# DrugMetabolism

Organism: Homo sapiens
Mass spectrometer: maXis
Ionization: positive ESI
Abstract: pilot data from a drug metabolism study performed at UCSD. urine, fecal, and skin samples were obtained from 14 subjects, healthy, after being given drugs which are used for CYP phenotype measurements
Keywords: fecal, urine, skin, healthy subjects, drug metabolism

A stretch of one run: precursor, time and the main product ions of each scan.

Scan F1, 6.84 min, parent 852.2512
207.005:30 297.083:31 355.068:95 356.072:44 371.105:100 373.091:31 429.093:37 446.125:56 577.829:26 617.962:33

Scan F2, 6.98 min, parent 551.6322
107.967:16 132.994:8 218.928:11 296.329:9 298.346:17 450.507:9 468.728:9 509.027:11 549.380:15 551.633:100

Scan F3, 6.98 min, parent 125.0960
83.060:100

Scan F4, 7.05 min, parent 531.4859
80.948:25 148.939:12 185.888:12 192.901:26 192.947:13 195.971:15 196.866:17 529.399:13 529.439:14 531.480:100

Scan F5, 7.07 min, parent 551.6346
107.966:9 191.103:9 208.892:13 216.923:9 226.957:10 298.347:11 326.871:8 429.137:8 549.426:10 551.629:100

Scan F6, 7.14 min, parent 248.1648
80.949:15 124.066:5 124.087:100 125.089:14 148.089:4 186.894:4 189.117:3 206.142:10

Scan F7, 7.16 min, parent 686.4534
175.033:71 180.875:67 216.923:96 234.975:67 359.041:100 569.396:90 570.394:98 650.393:77 667.129:75 684.444:94

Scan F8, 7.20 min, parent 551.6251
82.944:84 107.968:72 148.932:70 228.961:93 254.821:100 264.858:70 279.123:88 300.181:74 340.140:77 354.890:91

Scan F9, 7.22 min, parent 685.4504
97.011:58 180.872:51 184.887:100 187.992:60 386.898:63 429.087:70 430.210:68 470.693:60 543.004:77 567.005:51

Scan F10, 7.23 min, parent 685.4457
80.949:50 132.990:57 175.032:57 226.949:100 284.808:49 285.812:57 522.773:66 530.197:54 683.218:53 683.434:53

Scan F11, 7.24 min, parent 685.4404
191.900:3 221.090:4 228.968:3 267.096:3 307.041:3 330.840:4 344.769:4 561.605:3 670.961:3 685.437:100

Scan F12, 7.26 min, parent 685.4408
158.960:5 190.901:8 216.920:7 323.161:5 346.049:5 369.084:6 436.847:5 450.833:5 570.392:5 685.437:100
